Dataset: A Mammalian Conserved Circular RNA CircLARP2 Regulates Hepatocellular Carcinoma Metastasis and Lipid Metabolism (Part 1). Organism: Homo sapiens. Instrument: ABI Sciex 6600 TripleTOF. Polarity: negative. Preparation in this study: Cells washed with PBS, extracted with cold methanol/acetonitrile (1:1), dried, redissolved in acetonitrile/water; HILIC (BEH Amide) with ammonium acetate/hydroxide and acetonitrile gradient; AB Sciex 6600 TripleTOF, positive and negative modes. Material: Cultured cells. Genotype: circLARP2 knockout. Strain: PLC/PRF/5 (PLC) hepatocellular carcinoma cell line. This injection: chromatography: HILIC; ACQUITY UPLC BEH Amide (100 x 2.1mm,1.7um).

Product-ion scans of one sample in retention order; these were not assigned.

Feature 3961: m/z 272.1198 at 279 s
61.9907	67
72.0441	33
78.9565	33
87.0590	67
88.0398	100
89.0234	33
98.0247	33
115.0873	33
116.0329	67
128.0311	33
130.0839	33
157.1320	33
186.1229	100
233.1549	67

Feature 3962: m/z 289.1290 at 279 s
41.9979	67
74.0242	67
88.0411	33
89.0221	33
125.0658	33
125.0752	67
128.0390	67
131.0907	67
152.0829	100
153.0670	33

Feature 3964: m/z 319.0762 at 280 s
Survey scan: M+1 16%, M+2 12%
46.9964	100
59.0169	3
61.9918	3
88.0385	5
100.0425	17
130.0887	5
146.0784	3
146.0903	3
148.0414	92
187.0461	3
218.1039	3

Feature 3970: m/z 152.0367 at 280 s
122.0342	100

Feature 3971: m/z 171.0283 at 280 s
43.0184	33
78.9564	33
89.0234	100

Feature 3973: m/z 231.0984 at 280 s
41.9979	50
46.9916	50
46.9993	100
47.9929	50
59.0115	50
74.0254	100
88.0397	50
89.0221	50
95.0373	50
101.0696	50
102.0538	50
116.0707	100
155.1164	50
171.1397	100

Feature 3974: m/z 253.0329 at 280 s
59.0158	50
61.9884	50
72.9906	50
89.0247	100
116.0768	100
173.0900	50

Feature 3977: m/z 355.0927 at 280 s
59.0126	50
115.0029	50
128.0374	100
168.0217	50
225.0730	50
235.0726	100
238.0962	50
250.0905	100
251.0892	50

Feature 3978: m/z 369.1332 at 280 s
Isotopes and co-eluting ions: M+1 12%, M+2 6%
46.9964	39
59.0137	19
89.0260	9
100.0382	12
101.0244	8
119.0353	13
142.0510	3
148.0448	100

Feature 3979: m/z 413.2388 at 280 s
59.0158	9
89.0234	4
100.0382	9
101.0244	13
119.0353	13
128.0342	9
148.0482	100
216.9929	4
315.0237	4
326.2018	4
351.2278	4
383.2199	4

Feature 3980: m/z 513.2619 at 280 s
148.0448	40
160.0587	20
271.1345	20
331.0876	20
333.0797	20
400.2194	20
513.2651	100

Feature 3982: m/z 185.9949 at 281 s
63.9654	100

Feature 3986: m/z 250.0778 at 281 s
46.9974	25
61.9884	75
73.0110	100
89.0260	100
100.0453	25
103.0256	75
121.0320	50
128.0326	25
128.0422	25
178.0555	25

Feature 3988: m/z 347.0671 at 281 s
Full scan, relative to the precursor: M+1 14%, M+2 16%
46.9964	37
74.0242	5
100.0396	5
116.0344	25
128.0310	100
148.0465	33
160.0623	18
164.0710	5

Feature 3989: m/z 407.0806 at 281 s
46.9974	9
85.0114	9
88.0397	9
126.0214	9
128.0342	100
142.0476	9
144.0323	19
144.0391	19
148.0430	28
204.0604	19
216.0522	19
229.9817	19
306.0849	19
315.0337	19

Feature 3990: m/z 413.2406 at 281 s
74.0230	33
75.0079	33
128.0342	33
148.0430	100
160.0552	33
160.9881	33
193.0020	33
225.9994	67
306.0898	33
315.0412	67
317.0996	33
326.1815	33
339.2369	33
351.2437	33

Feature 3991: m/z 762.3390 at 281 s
694.3307	36
694.3530	18
724.3465	100
724.3805	18
726.3408	18

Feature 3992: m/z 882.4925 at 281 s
319.0719	100
694.3419	100
724.3465	100
762.3315	100

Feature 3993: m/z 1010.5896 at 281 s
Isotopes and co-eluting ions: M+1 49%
624.8611	4
811.8623	4
882.4863	20
882.5281	4
1010.5858	100

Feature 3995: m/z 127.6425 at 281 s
128.0342	100

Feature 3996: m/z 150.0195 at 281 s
46.9955	20
48.9919	100

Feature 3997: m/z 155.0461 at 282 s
59.0137	100
76.9726	15

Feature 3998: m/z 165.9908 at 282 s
45.9971	100

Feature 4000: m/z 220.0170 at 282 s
44.0148	9
59.0115	9
61.9896	17
71.0481	9
74.0291	17
82.0285	9
88.0398	9
100.0355	9
128.0342	100
158.0775	9

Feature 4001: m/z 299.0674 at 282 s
59.0137	100
89.0274	50
119.0262	25
128.0342	75
130.0823	25
148.0482	25
152.0170	25
173.0087	50
216.9992	50

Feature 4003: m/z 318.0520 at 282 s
59.0137	20
89.0247	40
115.0210	40
128.0374	100
148.0653	20
157.0316	20
181.9996	20
183.9973	20
187.0423	60
189.0037	20
217.0489	40
217.0551	20
225.9994	80

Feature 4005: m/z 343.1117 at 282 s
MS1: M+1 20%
116.0344	4
128.0342	100
160.0588	8

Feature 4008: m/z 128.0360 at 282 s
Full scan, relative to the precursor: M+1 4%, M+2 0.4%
82.0285	33
128.0358	100

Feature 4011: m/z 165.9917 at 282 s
122.0249	100

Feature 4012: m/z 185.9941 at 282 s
63.9621	100
114.0210	33
122.0637	33
128.0311	33

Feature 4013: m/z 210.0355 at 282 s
48.9890	100
136.0614	100
139.0393	100

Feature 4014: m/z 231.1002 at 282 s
46.9964	50
47.9958	50
59.0126	50
88.0385	50
101.0753	100
112.0417	100
171.1360	50

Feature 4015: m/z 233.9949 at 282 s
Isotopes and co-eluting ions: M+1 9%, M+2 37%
61.9885	22
74.0279	33
89.0234	11
98.0289	22
100.0832	22
102.0524	22
126.0640	11
128.0390	100
160.0570	11

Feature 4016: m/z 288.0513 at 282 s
61.9874	33
74.0254	33
87.0092	33
89.0247	67
128.0374	100
130.0903	67
144.0661	33
173.9192	33

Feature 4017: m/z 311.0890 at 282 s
89.0234	100
90.0259	31
96.0082	15
128.0279	15
128.0406	31

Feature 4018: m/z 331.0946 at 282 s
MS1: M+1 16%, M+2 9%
46.9945	24
74.0267	7
100.0425	7
128.0342	100
148.0448	52
160.0606	7

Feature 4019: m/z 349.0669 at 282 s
46.9945	8
47.0013	17
74.0218	8
128.0358	100
130.0406	8
148.0448	41
150.0123	8
160.0517	8

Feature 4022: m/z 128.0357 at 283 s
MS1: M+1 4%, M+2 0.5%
41.9969	50
54.0369	100
59.0136	50
82.0373	100
121.0241	50
128.0325	100

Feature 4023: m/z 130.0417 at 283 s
41.9987	100

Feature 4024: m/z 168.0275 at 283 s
42.0005	100

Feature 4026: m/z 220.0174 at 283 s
59.0136	16
71.0113	8
82.0322	8
88.0423	8
128.0325	100

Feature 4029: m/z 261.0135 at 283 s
45.9952	6
61.9884	100
128.0357	9

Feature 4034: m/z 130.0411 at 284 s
42.0015	100

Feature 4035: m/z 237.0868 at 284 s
74.0278	100
87.0536	50
107.0431	50
129.0361	50
158.9530	50

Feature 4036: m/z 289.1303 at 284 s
41.9969	50
125.0734	100

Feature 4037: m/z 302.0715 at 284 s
61.9873	25
80.9174	50
128.0341	100
139.9835	25
166.0367	50
183.1062	25

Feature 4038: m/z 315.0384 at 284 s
59.0168	100
74.0217	20
89.0260	20
128.0388	40
130.0853	40
156.9839	40
173.0141	20
192.9940	20
210.0184	20
217.0051	40
255.2272	40

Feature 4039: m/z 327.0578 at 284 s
71.0137	33
89.0233	33
128.0293	100
144.0609	33
148.0395	33
185.0564	33
295.0159	67

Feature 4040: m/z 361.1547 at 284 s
59.0147	4
73.0385	4
74.0229	4
116.0721	9
128.0373	100
129.0393	4
129.1016	9
130.0404	13
155.0813	4
160.0621	4
165.9914	4
173.0935	4
181.0471	4
198.9541	9

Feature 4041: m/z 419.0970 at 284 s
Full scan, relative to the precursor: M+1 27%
128.0325	100
128.0436	33
141.0128	33
148.0241	67
160.0604	33
176.0827	33
225.9928	33
232.0081	33
295.0183	67
321.0550	67

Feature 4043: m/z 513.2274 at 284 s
128.0388	50
153.0633	50
170.0842	50
183.0757	50
206.0038	50
210.0897	100
217.0051	50
223.9569	100
254.1150	50
263.1514	50
324.1517	100
331.0872	100
453.2093	100
454.2658	100

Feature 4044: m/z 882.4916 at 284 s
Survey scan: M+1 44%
153.0633	15
331.0872	8
453.1913	8
453.2182	8
838.4763	8
852.3877	15
852.4205	8
852.4615	8
882.5021	100

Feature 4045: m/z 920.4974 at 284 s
882.3853	13
882.4562	13
882.4854	53
882.5189	26
920.4870	100

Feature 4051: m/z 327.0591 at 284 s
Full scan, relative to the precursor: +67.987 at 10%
59.0115	7
84.0490	7
87.0104	7
89.0221	7
100.0382	7
102.0566	7
126.0592	7
128.0358	100
144.0677	30
148.0396	7
149.0414	7
166.0459	7
174.9882	7

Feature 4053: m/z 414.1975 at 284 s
59.0115	33
111.0192	67
114.0150	67
115.0571	67
128.0358	100
130.0870	33
131.0439	33
141.0162	33
151.0846	33
154.0577	33
165.9843	33
218.0021	33
281.1582	100
299.1600	67

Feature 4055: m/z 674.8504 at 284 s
148.0430	40
218.0208	20
258.0367	20
288.0491	20
319.0543	20
331.0875	20
380.9978	20
453.2067	20
492.1456	40
659.8365	100
660.3275	40
660.3419	60
665.8381	40
674.8531	40

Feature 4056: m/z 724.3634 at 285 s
128.0342	18
148.0379	9
160.0641	28
232.0447	9
242.0608	9
272.0700	9
299.0653	9
311.0857	18
311.0981	9
343.1092	100
694.3011	18
694.3455	46
706.3676	18
724.3539	87

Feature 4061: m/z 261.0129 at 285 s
61.9873	100
74.0218	3
89.0234	3
128.0358	12
129.0330	6
129.0442	6
130.0358	3
166.9924	3

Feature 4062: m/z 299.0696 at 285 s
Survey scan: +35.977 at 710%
59.0147	68
61.9873	6
74.0206	6
88.0371	6
116.0268	6
128.0374	19
129.0394	13
130.0470	6
130.0902	100
157.0280	6
201.0228	26
201.0367	6

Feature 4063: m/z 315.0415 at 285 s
46.9993	10
59.0126	87
74.0206	21
116.0328	21
116.0661	10
128.0358	100
128.0708	10
130.0854	31
148.0499	21
156.9787	21
173.0142	41
174.9938	10
217.0012	41
217.0178	10
